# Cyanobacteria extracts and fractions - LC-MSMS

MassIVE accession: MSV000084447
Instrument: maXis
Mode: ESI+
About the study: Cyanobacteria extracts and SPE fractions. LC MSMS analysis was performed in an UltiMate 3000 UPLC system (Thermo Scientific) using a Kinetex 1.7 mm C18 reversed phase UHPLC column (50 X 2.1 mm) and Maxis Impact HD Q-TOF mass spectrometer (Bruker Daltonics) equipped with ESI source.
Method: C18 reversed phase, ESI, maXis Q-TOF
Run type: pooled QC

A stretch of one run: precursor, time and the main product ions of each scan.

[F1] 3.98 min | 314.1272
mz,intensity
268.082,100
269.085,14
212.088,10
286.094,5
184.091,4

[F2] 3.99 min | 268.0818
mz,intensity
268.082,100
184.090,65
212.088,52
185.096,8
213.089,6
240.085,5
168.056,2
156.056,2
196.091,2
188.895,1
131.979,1
169.062,1
214.093,1

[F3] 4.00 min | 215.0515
mz,intensity
212.088,100
184.090,60
158.902,55
84.925,37
132.026,21
187.098,19
120.991,18
116.969,16
84.962,15
128.036,15

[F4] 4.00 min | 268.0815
mz,intensity
268.082,100
184.090,57
212.088,54
185.094,13
213.090,4
240.089,3
162.896,2
224.952,2
162.944,2
148.985,2
156.053,2
226.235,2
196.093,1
202.908,1

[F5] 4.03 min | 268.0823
mz,intensity
268.081,100
184.091,66
212.088,48
226.235,8
197.061,8
84.925,6
156.055,5
185.093,5
186.100,5
213.096,3
152.928,3
181.067,3
210.984,3
169.061,3

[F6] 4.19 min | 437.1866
mz,intensity
437.189,100
252.126,5
264.925,4
273.871,4

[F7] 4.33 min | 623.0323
mz,intensity
623.031,100
540.004,89
477.986,38
558.014,28
455.982,20
475.989,19
393.962,18
415.965,11
541.007,11
413.970,11
331.943,11
289.932,7
351.951,5
269.922,5

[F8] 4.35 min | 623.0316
mz,intensity
623.032,100
540.004,95
477.986,33
558.015,31
393.964,24
455.983,20
475.990,19
415.966,15
413.969,14
331.943,13
541.005,10
351.950,9
457.980,6
290.914,6

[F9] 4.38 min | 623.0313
mz,intensity
623.032,100
540.004,92
477.985,35
558.015,32
475.990,21
393.963,17
455.981,15
413.970,12
331.943,12
541.007,11
415.966,11
351.950,8
289.930,6
457.979,5

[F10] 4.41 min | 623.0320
mz,intensity
623.031,100
540.003,80
477.985,30
558.014,26
475.989,18
393.962,16
455.984,16
413.970,11
415.965,10
541.005,10
331.943,9
351.950,8
289.929,5
457.979,5

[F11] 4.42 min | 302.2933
mz,intensity
302.292,100
284.281,19
106.056,13
88.042,6
285.284,4
102.061,3
84.927,2
240.252,2
162.950,2
147.055,2
158.079,2
105.037,2
258.261,2
176.091,2

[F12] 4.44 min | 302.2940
mz,intensity
302.293,100
284.279,16
106.055,8
88.043,7
102.060,6
258.262,3
200.922,3
186.903,3
248.927,3
95.053,2
234.917,2

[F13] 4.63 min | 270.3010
mz,intensity
270.301,100
186.200,30
184.184,3
102.096,3
187.204,2
160.899,1
152.918,1
177.987,1
158.903,1
97.960,1
226.237,1
188.898,1

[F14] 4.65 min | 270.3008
mz,intensity
270.301,100
186.200,32
187.204,5
102.097,2
184.183,1

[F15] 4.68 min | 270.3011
mz,intensity
270.301,100
186.200,35
187.204,4
184.185,4
102.096,2
85.066,2
206.909,1
132.902,1
160.897,1
192.889,1

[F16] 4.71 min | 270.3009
mz,intensity
270.301,100
186.199,28
184.182,4
102.097,3
84.925,2
206.911,2
187.203,1
224.925,1
180.909,1
158.973,1
114.886,1

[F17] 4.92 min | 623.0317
mz,intensity
623.031,100
540.004,84
477.985,36
558.015,32
475.989,18
393.963,18
455.983,18
413.971,13
541.007,10
415.964,10
331.943,7
289.929,6
351.950,6
457.981,6

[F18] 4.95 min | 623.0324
mz,intensity
623.032,100
540.003,91
477.985,32
558.015,28
393.963,22
475.989,21
455.982,17
413.969,12
415.965,10
541.005,9
331.944,8
351.951,6
289.930,6
457.980,6

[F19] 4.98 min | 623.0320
mz,intensity
623.032,100
540.003,87
477.986,34
558.016,29
475.990,21
393.964,21
455.981,18
413.971,11
415.967,10
331.943,9
541.005,9
351.950,8
457.978,6
289.931,5

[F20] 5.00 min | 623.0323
mz,intensity
623.031,100
540.003,86
477.984,35
558.015,31
393.963,21
455.982,19
475.989,18
413.970,12
415.965,12
331.943,10
541.005,10
351.951,8
457.977,6
269.923,5

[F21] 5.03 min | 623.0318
mz,intensity
623.032,100
540.004,86
477.985,34
558.016,28
393.965,22
475.990,19
455.983,17
413.970,13
415.965,12
331.943,10
541.008,10
351.950,9
289.929,7
353.947,5

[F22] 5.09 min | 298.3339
mz,intensity
298.332,100
186.201,75
255.271,14
176.915,10
296.280,9
158.899,8
210.902,8
187.202,8
254.268,8
162.898,7
136.926,6
156.072,6
173.071,6
214.903,6

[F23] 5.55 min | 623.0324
mz,intensity
623.031,100
540.004,86
477.985,36
558.014,26
393.963,20
475.991,19
455.982,16
413.970,15
415.965,12
541.009,10
331.943,9
351.950,7
457.980,7
329.947,5

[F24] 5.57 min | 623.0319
mz,intensity
623.032,100
540.003,87
477.985,32
558.015,29
475.990,21
393.962,19
455.983,15
331.942,12
413.969,11
415.966,10
541.006,9
289.930,6
457.978,6
351.951,6

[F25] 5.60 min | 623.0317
mz,intensity
623.032,100
540.004,94
477.985,38
558.015,30
393.963,21
475.988,19
455.981,17
413.970,14
541.007,13
415.966,12
331.943,11
457.978,6
351.951,6
289.931,6

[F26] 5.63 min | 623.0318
mz,intensity
623.032,100
540.003,86
477.986,30
558.016,26
393.963,18
455.982,18
475.989,16
413.972,12
415.967,10
331.944,8
541.007,8
351.951,7
289.929,6
457.979,5

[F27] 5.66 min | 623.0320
mz,intensity
623.032,100
540.003,88
477.985,36
558.015,27
475.989,21
393.962,18
455.982,18
413.971,12
415.966,12
331.944,10
541.007,10
351.949,7
289.929,7
457.978,7

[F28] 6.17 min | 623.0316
mz,intensity
623.032,100
540.004,80
477.985,29
558.015,22
393.963,17
455.984,15
475.989,15
415.965,11
413.971,11
331.942,10
541.004,6
351.950,6
289.930,6
457.980,5

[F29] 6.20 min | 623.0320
mz,intensity
623.031,100
540.004,92
477.984,31
558.014,29
393.963,20
475.989,19
455.984,18
413.970,12
415.968,10
541.007,9
331.944,8
351.951,7
457.978,5
289.928,5

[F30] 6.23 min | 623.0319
mz,intensity
623.032,100
540.004,94
477.984,35
558.016,31
393.963,20
475.990,20
455.983,18
413.970,13
415.966,12
331.943,10
351.950,10
541.008,10
289.930,7
457.978,5

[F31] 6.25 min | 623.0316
mz,intensity
623.032,100
540.004,93
477.984,38
558.015,29
393.963,23
475.989,21
455.982,18
415.966,13
331.944,12
413.971,12
541.006,10
351.950,8
457.981,8
290.915,6

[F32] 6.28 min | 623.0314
mz,intensity
623.032,100
540.004,89
477.985,41
558.015,30
393.963,22
475.989,22
455.983,17
415.966,13
413.970,13
331.944,11
541.005,11
351.950,7
457.981,6
289.930,6

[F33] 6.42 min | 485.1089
mz,intensity
485.107,100
162.896,2
194.913,2

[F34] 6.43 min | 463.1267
mz,intensity
299.049,100
225.025,68
223.046,46
281.037,22
282.039,18
300.048,18
226.027,16
207.014,15
227.024,14
266.985,11
355.057,11
284.993,11
227.002,10
301.046,10

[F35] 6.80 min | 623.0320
mz,intensity
540.004,100
623.031,96
477.984,38
558.015,33
475.988,22
393.962,22
455.981,20
415.966,16
413.970,14
331.943,13
541.008,11
351.949,8
289.930,6
457.980,6

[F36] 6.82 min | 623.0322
mz,intensity
623.031,100
540.004,76
477.985,31
558.015,25
393.963,17
475.989,15
455.983,14
413.969,12
415.967,11
541.009,9
331.943,8
351.950,6
457.979,5
289.931,4

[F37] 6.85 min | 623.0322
mz,intensity
623.032,100
540.004,88
477.986,33
558.015,30
455.982,19
393.962,18
475.988,18
413.971,12
415.965,12
541.006,10
331.943,9
351.950,7
457.977,6
291.926,5

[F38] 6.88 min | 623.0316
mz,intensity
623.032,100
540.003,92
477.984,33
558.016,30
475.988,21
393.963,19
455.983,17
413.970,12
541.007,12
415.965,12
331.943,10
457.979,8
351.950,8
289.930,6

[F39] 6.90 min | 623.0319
mz,intensity
623.032,100
540.003,91
477.985,33
558.015,32
475.989,19
393.963,18
455.981,15
413.971,14
415.966,12
541.007,9
331.943,8
351.952,6
353.944,6
289.930,5

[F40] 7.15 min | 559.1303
mz,intensity
559.128,100
285.004,2
90.944,2
288.848,2

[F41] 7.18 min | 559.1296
mz,intensity
559.129,100
286.995,1
226.935,1
185.867,1
358.058,1
128.924,1
184.867,1

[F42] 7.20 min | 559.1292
mz,intensity
559.129,100
158.941,5
216.906,4
184.874,4
90.947,3
128.923,3
226.933,3
175.009,2
286.989,2

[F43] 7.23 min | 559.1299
mz,intensity
559.129,100
128.927,7
80.914,5
184.872,4
158.942,4
266.855,4
220.920,4
508.054,4
216.906,3
236.909,3
238.911,3

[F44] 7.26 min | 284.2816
mz,intensity
284.280,100
240.252,12
88.043,9
102.058,9
200.181,5
85.066,4

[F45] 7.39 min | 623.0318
mz,intensity
623.031,100
540.004,90
477.985,36
558.015,29
475.988,20
393.963,19
455.982,17
413.971,12
331.944,12
415.966,11
541.005,11
457.979,7
351.951,6
395.961,5

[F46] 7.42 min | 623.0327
mz,intensity
623.031,100
540.003,90
477.985,35
558.014,27
455.983,21
393.964,20
475.989,20
413.969,13
415.966,11
541.005,10
331.942,9
351.951,7
478.986,6
289.930,5

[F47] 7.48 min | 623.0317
mz,intensity
623.031,100
540.003,90
477.985,33
558.014,28
393.963,20
475.989,18
455.983,18
413.969,12
415.965,11
541.004,9
331.943,8
351.950,7
353.946,5
457.978,5

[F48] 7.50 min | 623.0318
mz,intensity
623.032,100
540.005,84
477.986,35
558.014,28
475.989,20
393.964,18
455.982,16
413.970,11
415.967,11
541.006,10
331.943,10
351.950,8
289.932,6
353.947,5

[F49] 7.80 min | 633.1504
mz,intensity
633.150,100
184.866,5
357.057,2
126.845,2
223.047,1
284.995,1
226.858,1
356.059,1
124.994,1
300.053,1
167.034,1
242.829,1

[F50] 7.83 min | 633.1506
mz,intensity
633.151,100
355.058,4
184.869,3
242.829,2
357.055,2
347.774,2
356.059,2
344.778,2
185.867,2
226.933,2
346.771,2
358.061,1

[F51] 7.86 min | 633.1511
mz,intensity
633.151,100
184.867,22
284.798,8
294.847,8
346.782,5
200.933,5
404.747,4
418.691,4
386.771,4
226.934,4
242.832,4
487.697,3

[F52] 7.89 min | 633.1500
mz,intensity
633.150,100
184.865,15
346.779,13
226.935,10
284.796,8
362.847,7
446.703,7
242.810,6
209.102,6

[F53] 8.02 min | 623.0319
mz,intensity
623.033,100
540.004,87
477.986,30
558.016,25
393.964,19
475.989,16
455.983,14
413.971,11
415.968,10
541.007,10
331.943,9
351.950,7
289.931,5
457.979,5

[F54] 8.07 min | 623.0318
mz,intensity
623.031,100
540.004,92
558.016,34
477.985,32
475.990,20
393.964,20
455.983,20
415.965,14
413.970,14
331.942,10
541.005,8
351.950,7
289.932,7
457.980,6

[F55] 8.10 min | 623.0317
mz,intensity
623.032,100
540.004,80
477.984,32
558.014,27
475.989,19
393.963,19
455.983,15
415.968,14
413.971,13
541.008,10
331.943,9
351.951,8
457.980,6
289.930,5

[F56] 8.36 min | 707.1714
mz,intensity
707.172,100
184.867,4
284.801,3
200.931,2
80.912,2
355.062,2
299.046,2
225.041,2
352.800,2
358.056,2
357.051,1
301.041,1
505.665,1
356.065,1

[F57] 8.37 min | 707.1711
mz,intensity
707.170,100
284.801,5
446.714,4
341.008,3
184.865,3
357.063,3
299.048,3
346.772,2
355.059,2
285.799,2
185.862,2
225.024,2
356.065,2
431.082,1

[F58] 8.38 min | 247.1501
mz,intensity
124.059,100
148.062,29
107.029,13
165.088,7
194.849,6

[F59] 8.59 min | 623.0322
mz,intensity
623.032,100
540.004,83
477.985,35
558.014,24
393.963,20
455.982,19
475.989,17
413.971,12
415.965,10
541.006,10
331.943,9
457.978,7
351.951,6
289.930,5

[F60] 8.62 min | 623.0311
mz,intensity
623.032,100
540.003,86
477.985,34
558.015,27
475.990,20
393.962,19
455.982,14
413.970,11
415.966,11
541.005,10
331.943,10
351.950,6
457.980,5
289.929,5

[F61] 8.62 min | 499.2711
mz,intensity
499.270,100
184.867,13
284.802,4
162.883,4
497.270,3
252.860,3
346.780,3
182.875,2
282.806,2
180.889,2
437.185,2
302.812,2
226.933,2

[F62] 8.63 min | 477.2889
mz,intensity
253.027,100
309.093,58
365.158,26
254.029,20
310.095,14
271.043,12
147.091,10
184.868,9
366.165,7
91.022,5
90.943,5
161.109,4
461.254,4
107.935,4

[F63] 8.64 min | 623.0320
mz,intensity
623.032,100
540.004,90
477.985,35
558.016,27
475.991,25
393.964,20
455.981,17
415.965,13
413.970,13
331.945,12
541.005,8
351.951,8
457.977,6
289.930,5

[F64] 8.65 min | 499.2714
mz,intensity
499.273,100
184.866,32
162.883,18
285.801,16
284.799,14
346.786,10
190.881,5
497.268,5

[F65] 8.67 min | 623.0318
mz,intensity
623.032,100
540.004,86
477.986,35
558.015,31
475.988,19
393.963,18
455.984,17
415.966,14
331.943,12
413.971,12
351.950,9
541.005,9
457.979,6
478.981,5

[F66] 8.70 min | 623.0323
mz,intensity
623.032,100
540.003,97
477.986,41
558.015,32
393.961,23
475.989,22
455.981,19
413.971,15
415.965,13
541.005,11
331.943,11
351.951,8
289.929,6
457.981,6

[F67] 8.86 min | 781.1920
mz,intensity
781.190,100
284.799,8
355.059,5
356.060,4
342.762,4
301.047,4
357.060,4
224.046,4
158.938,3
360.020,3
299.048,3
149.018,3
284.996,3
226.931,2

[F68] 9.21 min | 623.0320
mz,intensity
623.031,100
540.004,89
477.985,35
558.016,30
393.963,24
475.989,19
455.982,17
413.971,12
331.941,9
415.967,9
541.008,8
457.980,7
289.932,7
329.947,5

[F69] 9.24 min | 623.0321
mz,intensity
623.033,100
540.004,94
477.983,36
558.016,29
393.964,22
475.989,20
455.985,15
541.006,14
331.943,13
415.968,12
413.971,11
351.949,9
457.979,8
289.929,6

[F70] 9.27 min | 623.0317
mz,intensity
623.032,100
540.004,81
558.015,36
477.985,31
475.989,19
393.963,18
455.981,18
415.965,12
331.943,12
413.972,12
541.004,10
351.951,10
457.977,7
289.927,7

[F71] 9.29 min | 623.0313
mz,intensity
623.031,100
540.003,94
558.015,33
477.985,33
475.991,20
393.961,18
455.985,16
413.969,15
415.967,12
331.942,12
541.005,11
351.950,9
289.929,7
478.980,6

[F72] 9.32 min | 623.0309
mz,intensity
623.031,100
540.004,92
558.014,29
477.986,27
475.991,24
393.962,20
415.967,18
455.984,17
413.972,12
541.005,11
331.942,9
290.915,6
351.951,5
289.928,5

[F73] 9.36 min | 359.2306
mz,intensity
359.231,100
184.867,9
80.911,6
158.938,6

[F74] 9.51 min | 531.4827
mz,intensity
531.482,100
158.941,30
90.943,11
80.911,8
226.935,7
426.794,6
252.858,6
184.866,5
529.400,5
307.098,4

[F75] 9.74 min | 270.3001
mz,intensity
270.300,100
186.200,37
226.237,21
187.207,9
227.243,9
254.232,7
114.098,5

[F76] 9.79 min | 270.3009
mz,intensity
270.299,100
186.201,40
226.235,23
187.206,15
230.124,14
148.060,7
142.133,6
184.183,5

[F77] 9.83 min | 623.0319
mz,intensity
623.032,100
540.000,73
477.985,35
558.017,31
455.978,17
475.988,16
413.974,13
393.964,11
353.948,10
541.008,9
226.931,8
621.421,8
415.968,8
290.914,8

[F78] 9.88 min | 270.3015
mz,intensity
270.302,100
186.200,47
226.236,25
131.058,5
132.959,5

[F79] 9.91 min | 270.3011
mz,intensity
270.302,100
186.199,41
226.236,29
204.043,8
184.185,6
148.059,5

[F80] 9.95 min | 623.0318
mz,intensity
540.004,100
623.029,87
558.014,36
477.985,25
475.989,21
415.962,16
226.933,16
158.937,14
331.941,13
393.963,13
90.943,11
455.972,11
541.006,10
216.905,9

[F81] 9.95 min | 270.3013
mz,intensity
270.300,100
186.199,35
226.235,14
184.181,6
204.046,5
102.094,5
134.977,4
187.057,4

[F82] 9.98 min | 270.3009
mz,intensity
270.300,100
186.200,46
226.235,20
184.184,9
227.241,6
230.124,4
102.100,4
184.960,4

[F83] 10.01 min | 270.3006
mz,intensity
270.301,100
186.200,35
226.235,18
187.207,8
227.240,4
184.188,4
139.176,3
134.976,3

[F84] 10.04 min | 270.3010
mz,intensity
270.301,100
186.200,36
226.236,10
184.181,10
187.206,9
227.240,5
134.976,4
102.097,4
142.135,3

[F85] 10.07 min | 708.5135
mz,intensity
551.326,100
607.391,98
663.454,85
495.264,84
664.456,49
608.392,40
552.331,38
496.268,26
439.200,16
200.931,11
665.459,11
226.933,6
609.409,6
553.330,6

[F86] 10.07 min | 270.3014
mz,intensity
270.301,100
186.200,31
187.202,9
226.238,7
102.097,7
230.098,5
184.180,3

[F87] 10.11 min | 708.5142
mz,intensity
551.327,100
607.391,88
495.263,88
663.455,68
552.330,36
608.394,36
664.458,32
496.266,29
439.196,15
553.332,8
665.463,6
609.398,6
440.201,5
497.270,4

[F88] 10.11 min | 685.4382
mz,intensity
685.437,100

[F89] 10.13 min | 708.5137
mz,intensity
551.326,100
495.262,93
607.391,88
663.455,65
552.330,39
608.394,38
664.458,34
496.266,29
439.198,17
609.398,8
553.334,7
665.462,6
497.270,5
440.202,4

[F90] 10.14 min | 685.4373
mz,intensity
685.437,100

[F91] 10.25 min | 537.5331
mz,intensity
282.266,100
299.293,22
283.270,21
281.281,15
300.294,5
537.531,3
200.932,3
